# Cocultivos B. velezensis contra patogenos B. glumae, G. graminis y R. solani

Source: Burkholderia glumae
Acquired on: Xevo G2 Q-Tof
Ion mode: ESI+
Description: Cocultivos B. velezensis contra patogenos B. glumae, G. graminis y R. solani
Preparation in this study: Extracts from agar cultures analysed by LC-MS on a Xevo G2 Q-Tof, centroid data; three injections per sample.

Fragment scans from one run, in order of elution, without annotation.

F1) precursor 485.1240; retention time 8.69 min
peakList = [
    (485.1279,999),
    (430.3508,46),
    (430.3233,56),
    (429.3282,572),
    (425.8024,50),
    (411.1103,48),
    (330.8267,56),
    (310.1770,58),
    (299.1891,50),
    (281.1077,46),
    (263.2546,108),
    (262.0828,50),
    (249.1958,48),
    (229.1591,48),
    (227.9775,48),
    (219.1810,171),
    (203.1510,46),
    (199.1107,48),
    (192.0834,52),
    (178.0840,69),
    (149.0286,56),
    (137.0997,94),
    (127.0514,100),
    (121.1095,54),
    (105.0772,56),
    (95.0924,69),
    (93.0737,46),
    (79.0578,50)
]

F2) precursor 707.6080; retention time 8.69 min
peakList = [
    (395.3387,59),
    (379.3156,30),
    (378.3126,205),
    (377.3238,95),
    (360.3167,25),
    (359.3097,70),
    (335.3093,24),
    (331.3244,27),
    (263.2441,23),
    (239.0988,39),
    (171.1424,26),
    (159.0758,44),
    (153.1327,53),
    (153.0595,55),
    (135.1212,61),
    (133.1002,47),
    (129.0577,44),
    (116.0926,48),
    (116.0753,144),
    (115.0906,999),
    (113.0630,35),
    (111.0474,64),
    (97.0772,44),
    (95.0894,30),
    (85.0309,111),
    (83.0513,29),
    (71.0530,25),
    (70.0681,94)
]

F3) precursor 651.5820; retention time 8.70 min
peakList = [
    (651.5730,20),
    (397.3484,65),
    (387.3284,36),
    (370.3155,65),
    (369.3169,216),
    (353.2959,122),
    (352.2933,626),
    (351.3067,399),
    (334.2987,85),
    (333.2963,276),
    (309.2947,51),
    (306.2877,56),
    (305.3010,68),
    (254.2524,26),
    (237.2272,98),
    (236.2422,22),
    (159.0798,47),
    (158.0909,21),
    (149.1348,29),
    (141.0707,38),
    (135.1208,41),
    (133.1020,43),
    (121.1055,32),
    (116.0938,33),
    (116.0752,196),
    (115.0904,999)
]

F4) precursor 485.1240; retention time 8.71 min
peakList = [
    (485.1224,999),
    (429.3238,118),
    (400.4825,20),
    (350.3859,26),
    (319.1425,19),
    (312.3820,23),
    (311.9627,26),
    (299.1027,21),
    (279.7095,31),
    (238.1979,18),
    (219.1720,22),
    (212.0099,23),
    (208.0460,44),
    (205.1739,63),
    (167.9596,19),
    (166.1321,19),
    (153.1043,24),
    (146.0748,41),
    (132.0533,19),
    (127.0433,18),
    (102.0545,17),
    (95.0883,22),
    (91.0575,28),
    (79.0584,52)
]

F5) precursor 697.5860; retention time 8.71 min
peakList = [
    (697.5873,25),
    (386.3207,29),
    (385.3239,44),
    (369.2895,40),
    (368.2890,85),
    (367.3004,28),
    (350.2817,104),
    (349.2950,180),
    (339.3108,43),
    (321.2954,24),
    (304.2611,23),
    (270.2487,31),
    (252.2358,30),
    (235.2054,29),
    (224.2389,38),
    (159.0807,56),
    (141.0746,30),
    (133.1013,47),
    (116.0745,217),
    (115.0901,999),
    (114.0577,39),
    (113.0751,21),
    (109.1034,29),
    (97.0810,61),
    (95.0906,45),
    (70.0687,117)
]

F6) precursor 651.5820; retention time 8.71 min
peakList = [
    (397.3571,24),
    (369.3203,55),
    (353.3013,21),
    (352.2945,151),
    (351.3077,97),
    (333.2969,65),
    (305.3050,28),
    (237.2284,28),
    (133.1009,33),
    (116.0941,29),
    (116.0747,140),
    (115.0905,999),
    (97.0798,26),
    (70.0685,129)
]

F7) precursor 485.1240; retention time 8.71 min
peakList = [
    (485.1244,999),
    (459.8670,24),
    (455.4159,15),
    (430.3227,16),
    (429.3234,41),
    (414.0686,23),
    (412.2119,20),
    (386.1211,17),
    (375.1737,17),
    (373.0904,29),
    (339.3020,14),
    (324.2348,15),
    (306.1806,21),
    (294.1486,16),
    (227.9707,14),
    (220.1943,20),
    (219.1799,22),
    (185.1007,17),
    (167.9666,16),
    (166.0987,20),
    (149.1443,22),
    (142.9419,17),
    (131.0938,14),
    (123.0952,37),
    (111.0539,14),
    (97.0118,16),
    (93.0731,14),
    (91.0555,14)
]

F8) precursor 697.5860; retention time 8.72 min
peakList = [
    (697.5795,49),
    (385.3192,76),
    (368.2918,109),
    (367.2881,21),
    (350.2883,93),
    (349.2944,150),
    (340.3151,39),
    (339.3079,67),
    (322.2792,56),
    (321.2968,22),
    (304.2687,21),
    (235.2109,23),
    (161.1399,20),
    (133.1041,54),
    (116.0947,48),
    (116.0750,197),
    (115.0908,999),
    (114.0580,21),
    (113.0714,37),
    (109.1044,53),
    (97.0792,45),
    (95.0892,34),
    (95.0519,22),
    (81.0729,30),
    (70.0685,146)
]

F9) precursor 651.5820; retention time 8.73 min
peakList = [
    (397.3423,25),
    (370.3154,28),
    (369.3198,40),
    (353.2990,20),
    (352.2956,157),
    (351.3080,94),
    (333.2990,73),
    (306.2952,20),
    (305.3017,21),
    (237.2304,23),
    (133.1010,20),
    (116.0945,32),
    (116.0751,141),
    (115.0904,999),
    (97.0800,25),
    (70.0688,137)
]

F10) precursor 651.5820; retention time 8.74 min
peakList = [
    (369.3207,45),
    (353.2971,27),
    (352.2953,128),
    (351.3080,93),
    (333.2991,71),
    (305.3007,25),
    (237.2272,24),
    (133.1007,28),
    (121.1047,20),
    (116.0959,30),
    (116.0750,120),
    (115.0905,999),
    (97.0799,20),
    (70.0678,121)
]

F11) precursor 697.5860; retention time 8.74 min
peakList = [
    (679.5679,30),
    (386.3091,30),
    (385.3199,164),
    (369.2960,66),
    (368.2906,98),
    (367.3033,30),
    (351.2763,22),
    (350.2793,156),
    (349.2938,103),
    (340.3013,36),
    (339.3105,107),
    (322.2786,39),
    (321.2974,47),
    (252.2386,27),
    (235.2172,36),
    (224.2457,48),
    (159.0821,55),
    (141.0687,37),
    (133.1028,65),
    (116.0951,55),
    (116.0741,241),
    (115.0903,999),
    (113.0741,51),
    (109.1046,38),
    (97.0803,62),
    (95.0890,54),
    (71.0708,29),
    (70.0683,132)
]

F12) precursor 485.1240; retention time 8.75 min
peakList = [
    (485.1208,999),
    (429.3216,132),
    (429.3080,50),
    (415.8319,43),
    (413.2681,111),
    (408.7978,52),
    (354.3394,43),
    (311.1791,43),
    (299.1578,56),
    (275.1292,52),
    (241.1973,41),
    (228.1173,41),
    (216.1832,41),
    (215.1029,52),
    (189.1085,54),
    (187.1072,63),
    (184.0931,72),
    (173.0594,52),
    (166.0841,48),
    (158.0485,56),
    (149.1188,41),
    (147.1224,50),
    (133.0681,63),
    (129.0791,41),
    (110.0187,46),
    (107.0903,65),
    (95.0873,152),
    (80.9485,43)
]

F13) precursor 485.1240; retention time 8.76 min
peakList = [
    (485.1182,999),
    (443.3355,58),
    (429.3275,82),
    (426.1909,56),
    (395.1647,51),
    (363.2427,67),
    (237.2106,69),
    (219.1839,56),
    (191.0798,56),
    (187.1348,62),
    (177.1646,56),
    (176.0953,98),
    (174.0983,60),
    (145.1029,58),
    (139.0558,54),
    (138.1125,62),
    (134.8400,100),
    (132.0550,109),
    (129.0765,78),
    (123.1181,82),
    (119.0173,49),
    (111.1363,58),
    (107.0544,54),
    (97.1034,56),
    (83.0897,60),
    (81.0745,112),
    (79.0561,49),
    (67.0550,87)
]

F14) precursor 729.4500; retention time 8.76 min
peakList = [
    (729.4530,571),
    (584.3989,129),
    (583.3933,337),
    (560.3226,26),
    (559.3198,121),
    (439.3415,37),
    (438.3365,186),
    (437.3325,999),
    (414.2659,37),
    (413.2593,95),
    (333.1245,95),
    (316.1158,79),
    (315.1120,748),
    (268.2022,31),
    (267.2012,141),
    (187.0605,30),
    (169.0527,35)
]

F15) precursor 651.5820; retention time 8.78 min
peakList = [
    (370.3176,33),
    (369.3177,40),
    (352.2969,129),
    (351.3092,109),
    (333.2965,96),
    (149.1362,22),
    (141.0694,34),
    (133.1003,26),
    (116.0946,37),
    (116.0746,137),
    (115.0906,999),
    (113.0750,33),
    (97.0797,36),
    (70.0681,165)
]

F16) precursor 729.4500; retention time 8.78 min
peakList = [
    (729.4574,488),
    (589.4415,24),
    (585.4147,31),
    (584.3925,145),
    (583.3928,282),
    (560.3222,22),
    (559.3202,110),
    (504.4087,34),
    (438.3394,283),
    (437.3324,999),
    (413.2628,124),
    (333.1265,159),
    (316.1172,95),
    (315.1112,702),
    (314.9742,29),
    (268.2003,28),
    (267.1976,164),
    (211.1330,63),
    (169.0507,41),
    (121.1043,22)
]

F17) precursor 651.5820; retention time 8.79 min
peakList = [
    (397.3468,33),
    (388.3226,25),
    (377.7792,28),
    (371.2718,30),
    (370.3079,72),
    (369.3167,154),
    (353.3042,83),
    (353.2847,42),
    (352.2920,590),
    (351.3076,309),
    (334.2992,80),
    (333.2988,269),
    (309.3014,65),
    (307.2871,31),
    (306.2889,42),
    (305.3031,97),
    (270.2867,41),
    (237.2289,119),
    (236.2416,33),
    (219.2174,26),
    (217.1469,33),
    (159.0804,53),
    (141.0723,45),
    (135.1228,80),
    (116.0748,150),
    (115.0903,999),
    (113.0759,26),
    (112.9210,33)
]

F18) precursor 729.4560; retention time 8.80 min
peakList = [
    (729.4548,674),
    (584.3928,73),
    (583.3972,395),
    (560.3258,52),
    (559.3173,153),
    (503.2480,110),
    (448.3654,115),
    (439.3300,34),
    (438.3387,227),
    (437.4388,37),
    (437.3336,999),
    (414.2580,28),
    (405.3676,25),
    (374.3170,32),
    (352.3124,36),
    (333.1290,74),
    (316.1152,85),
    (315.1130,871),
    (308.3060,38),
    (267.2018,269),
    (259.1756,42),
    (212.1367,35),
    (211.1373,58),
    (187.0620,112),
    (185.0273,24),
    (169.0511,209),
    (120.0834,28),
    (97.0779,24)
]

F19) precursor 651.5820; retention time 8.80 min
peakList = [
    (369.3198,51),
    (352.2913,141),
    (351.3119,105),
    (334.2977,47),
    (333.2993,71),
    (305.3055,31),
    (237.2291,43),
    (159.0792,27),
    (133.1025,29),
    (121.1060,28),
    (116.0957,49),
    (116.0740,200),
    (115.1219,22),
    (115.0906,999),
    (97.0777,46),
    (83.0896,24),
    (81.0726,21),
    (70.0684,207)
]

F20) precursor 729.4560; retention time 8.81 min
peakList = [
    (729.4527,601),
    (584.4121,118),
    (584.3825,49),
    (583.3845,306),
    (560.3195,26),
    (559.4313,26),
    (559.3269,64),
    (449.3609,27),
    (448.3741,121),
    (438.3361,155),
    (437.3328,999),
    (427.1938,40),
    (413.2500,28),
    (357.1968,50),
    (352.2905,107),
    (333.1177,121),
    (316.1151,70),
    (315.1089,675),
    (308.2977,56),
    (291.1985,38),
    (267.2006,151),
    (212.1422,39),
    (211.1354,60),
    (187.0644,28),
    (169.0501,94),
    (149.1115,26),
    (97.0928,28),
    (97.0802,90)
]

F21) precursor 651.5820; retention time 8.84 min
peakList = [
    (397.3528,27),
    (369.3140,26),
    (352.2925,121),
    (351.3070,82),
    (334.3144,38),
    (333.2955,74),
    (309.2954,22),
    (305.3036,41),
    (270.2849,42),
    (141.0755,24),
    (135.1204,43),
    (116.0774,182),
    (115.0901,999),
    (98.0652,23),
    (97.0825,44),
    (95.0877,33),
    (70.0694,134)
]

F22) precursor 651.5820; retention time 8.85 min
peakList = [
    (397.3463,33),
    (387.3413,38),
    (369.3098,49),
    (353.2924,68),
    (352.2955,168),
    (351.3111,79),
    (333.3076,40),
    (333.2873,34),
    (305.3035,39),
    (237.2321,42),
    (158.0767,30),
    (135.1189,22),
    (133.0989,57),
    (116.0946,25),
    (116.0740,138),
    (115.0904,999),
    (113.0724,29),
    (97.1042,20),
    (97.0803,26),
    (95.0910,31),
    (70.0679,116)
]

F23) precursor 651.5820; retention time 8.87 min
peakList = [
    (370.3246,26),
    (369.3239,50),
    (352.3322,55),
    (352.2974,299),
    (351.3073,110),
    (334.2968,26),
    (333.3013,77),
    (309.2972,23),
    (306.2916,21),
    (305.3150,29),
    (288.2757,20),
    (278.2788,21),
    (270.2886,93),
    (237.2449,42),
    (141.0713,32),
    (138.0726,27),
    (121.1070,27),
    (116.0955,64),
    (116.0752,202),
    (115.0910,999),
    (98.0592,27),
    (97.0814,46),
    (93.0735,26),
    (88.0778,36),
    (83.0862,32),
    (70.0685,178)
]

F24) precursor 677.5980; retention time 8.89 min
peakList = [
    (395.3336,75),
    (378.3087,157),
    (377.3303,75),
    (375.3591,24),
    (359.3105,68),
    (355.2014,36),
    (335.3137,26),
    (331.3175,71),
    (298.3120,32),
    (263.2396,24),
    (175.1512,25),
    (157.1060,31),
    (149.1312,23),
    (133.1032,33),
    (129.1087,64),
    (116.0944,64),
    (116.0747,154),
    (115.0905,999),
    (98.0667,26),
    (97.1060,41),
    (97.0824,28),
    (95.0853,51),
    (93.0716,27),
    (84.0819,24),
    (81.0714,33),
    (70.0685,180)
]

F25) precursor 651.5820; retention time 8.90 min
peakList = [
    (397.3393,60),
    (395.2535,53),
    (370.3170,43),
    (369.3399,30),
    (352.2877,164),
    (351.3131,83),
    (334.3059,27),
    (334.2809,52),
    (333.3037,147),
    (306.2908,36),
    (265.2465,24),
    (237.2291,53),
    (213.1441,24),
    (159.0805,57),
    (149.1402,23),
    (141.0702,50),
    (121.1011,84),
    (116.0756,140),
    (115.0900,999),
    (114.0595,26),
    (113.0753,37),
    (98.1134,24),
    (98.0642,46),
    (97.1019,24),
    (97.0776,51),
    (95.0911,37),
    (81.0746,28),
    (70.0689,206)
]

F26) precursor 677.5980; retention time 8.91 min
peakList = [
    (397.3472,50),
    (395.3358,39),
    (378.3121,85),
    (377.3242,167),
    (359.3136,70),
    (133.1037,24),
    (129.1081,33),
    (116.0925,74),
    (116.0737,128),
    (115.0907,999),
    (109.1077,32),
    (97.0783,35),
    (95.0889,33),
    (84.0846,21),
    (70.0681,88)
]

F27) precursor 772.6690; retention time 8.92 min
peakList = [
    (772.6696,999),
    (508.4255,17),
    (492.4158,25),
    (491.4134,238),
    (490.4099,822),
    (447.4215,22),
    (446.4194,126),
    (352.2927,42),
    (308.2993,50),
    (254.1915,68),
    (209.1671,20),
    (140.1289,18),
    (139.1264,229)
]

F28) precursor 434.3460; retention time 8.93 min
peakList = [
    (156.0814,46),
    (139.0723,129),
    (138.0704,999),
    (95.0644,50),
    (81.0482,211)
]

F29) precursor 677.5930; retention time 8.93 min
peakList = [
    (397.3458,26),
    (396.3178,26),
    (395.3332,64),
    (378.3115,136),
    (377.3239,126),
    (359.3134,80),
    (263.2456,27),
    (159.0815,23),
    (158.0799,21),
    (149.1366,21),
    (133.1035,47),
    (116.0930,29),
    (116.0745,102),
    (115.0903,999),
    (109.1053,30),
    (95.0882,50),
    (81.0751,27),
    (70.0683,192)
]

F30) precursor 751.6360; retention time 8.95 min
peakList = [
    (751.6342,342),
    (458.3776,34),
    (457.3756,80),
    (441.3636,21),
    (440.3655,175),
    (439.3633,999),
    (422.3523,32),
    (421.3511,120),
    (403.3396,48),
    (353.2982,101),
    (352.2921,579),
    (237.2264,22),
    (229.1255,47),
    (211.1115,34),
    (203.1435,233),
    (186.1369,47),
    (185.1337,680),
    (183.1168,20),
    (168.1100,31),
    (167.1255,27),
    (141.1133,37),
    (140.1112,599),
    (139.1279,39),
    (117.0792,34),
    (116.0747,504),
    (114.0587,28),
    (88.0786,25),
    (70.0684,43)
]
